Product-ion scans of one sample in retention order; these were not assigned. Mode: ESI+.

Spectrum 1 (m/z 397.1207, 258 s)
mz,intensity
140.900,44
143.051,42
165.054,41
185.057,49
195.065,58
225.061,44
230.739,45
233.130,53
236.054,42
239.068,60
252.081,46
254.054,62
264.079,65
267.066,81
268.069,66
275.107,48
282.086,100
283.063,88
283.089,60
289.090,43
298.084,49
306.086,50
306.188,46
313.107,79
319.086,48
320.112,52
321.090,51
328.887,45

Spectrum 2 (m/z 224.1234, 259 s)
mz,intensity
63.016,18
83.989,18
104.048,21
107.051,100
108.056,33
120.955,11
121.047,5
122.056,16
124.991,11
125.109,14
166.960,14
167.067,13
169.901,8
193.045,12
197.117,14
210.020,13

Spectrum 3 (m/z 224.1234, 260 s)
mz,intensity
68.102,20
98.967,14
107.050,100
108.053,22
114.087,20
116.842,19
120.957,17
122.058,21
124.056,18
134.949,23
153.079,13
163.106,23

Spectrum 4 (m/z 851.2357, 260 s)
mz,intensity
121.860,8
246.257,8
252.094,7
263.128,7
287.086,7
292.872,8
308.949,7
312.095,7
321.130,7
337.417,8
349.955,8
371.113,9
388.101,7
397.121,7
409.113,7
420.729,8
437.119,100
438.122,36
439.117,8
441.280,7
470.813,10
494.769,7
536.098,7
582.769,7
591.059,9
644.187,8
778.041,7
808.008,9

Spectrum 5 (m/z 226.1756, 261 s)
mz,intensity
105.068,24
107.050,100
115.052,25
117.074,20
119.088,24
120.952,18
142.079,23
148.860,20
148.955,32
155.173,6
160.074,11
166.961,21
173.055,25
174.979,27
184.978,17
185.103,20
197.106,24

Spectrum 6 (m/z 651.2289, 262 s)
mz,intensity
229.050,12
230.044,12
232.824,13
233.158,11
236.161,67
237.110,90
237.161,19
238.112,21
238.175,10
239.014,14
239.088,18
249.761,11
301.014,12
313.103,12
319.096,12
321.073,10
323.227,11
352.070,10
367.006,12
389.114,13
397.133,19
422.056,17
437.047,10
437.118,100
438.122,36
439.121,18
489.127,11
517.936,11

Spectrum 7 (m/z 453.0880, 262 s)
mz,intensity
131.054,57
143.119,100
159.066,59
165.911,50
185.065,57
237.107,87
238.107,52
239.065,51
254.174,53
273.176,50
282.089,51
298.075,56
305.054,69
309.091,63
317.045,53
318.347,71
321.099,88
321.130,51
331.061,57
337.075,76
352.092,52
355.074,70
368.992,55
369.130,58
372.016,73
381.099,60
397.105,52
405.081,52

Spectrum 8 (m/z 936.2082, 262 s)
mz,intensity
107.048,9
107.970,13
135.829,9
227.957,12
229.043,9
257.038,10
268.876,9
302.206,8
323.098,9
358.033,11
382.398,9
407.460,16
415.320,10
424.058,11
437.120,100
438.121,38
439.083,9
439.122,9
439.280,9
444.187,9
456.129,9
478.110,10
516.144,9
522.106,21
541.985,11
556.966,10
652.478,9
653.139,14

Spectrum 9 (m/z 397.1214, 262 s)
mz,intensity
169.079,23
181.087,28
185.056,61
205.065,27
224.025,22
229.048,44
230.054,20
238.057,28
239.070,40
248.073,22
254.055,27
262.063,20
263.067,41
267.064,34
276.077,23
277.077,22
279.057,26
282.089,100
283.061,43
283.093,29
289.083,28
291.070,26
297.075,22
298.080,50
305.085,24
307.096,29
320.107,45
321.080,36

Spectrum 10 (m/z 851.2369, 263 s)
mz,intensity
155.050,5
192.083,5
241.922,5
268.831,5
304.890,7
314.103,5
320.930,6
322.165,5
351.109,5
360.156,7
375.150,7
375.289,5
376.895,7
383.933,6
397.105,6
437.118,100
437.284,6
438.120,32
439.123,13
455.139,6
475.146,6
539.324,6
632.029,5
683.292,6
807.975,8
807.985,7
808.008,5
808.983,8

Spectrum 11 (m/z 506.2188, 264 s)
mz,intensity
79.871,17
91.055,38
100.077,16
118.100,14
120.135,15
159.988,14
162.207,14
167.000,14
174.128,99
192.137,40
193.144,15
209.075,16
210.090,22
226.088,23
228.032,14
243.092,20
254.080,14
255.067,14
269.102,20
269.125,14
298.076,24
298.101,19
301.094,45
309.204,16
315.095,100
323.720,16
373.690,15
396.847,14

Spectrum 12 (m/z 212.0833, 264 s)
mz,intensity
99.115,33
105.027,36
109.049,72
115.045,42
122.049,38
127.013,28
128.015,31
129.051,36
135.097,36
140.052,33
143.067,33
144.060,31
149.030,36
152.041,62
161.060,40
163.055,33
164.056,34
165.066,84
177.046,29
177.070,29
178.062,29
185.103,32
190.063,42
191.073,39
192.045,30
192.081,100
204.086,32
207.073,30

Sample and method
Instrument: maXis
This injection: dose: 10 µM; run type: standard; extract: methanol
Project: NIH Pharmacologically Active Library
MassIVE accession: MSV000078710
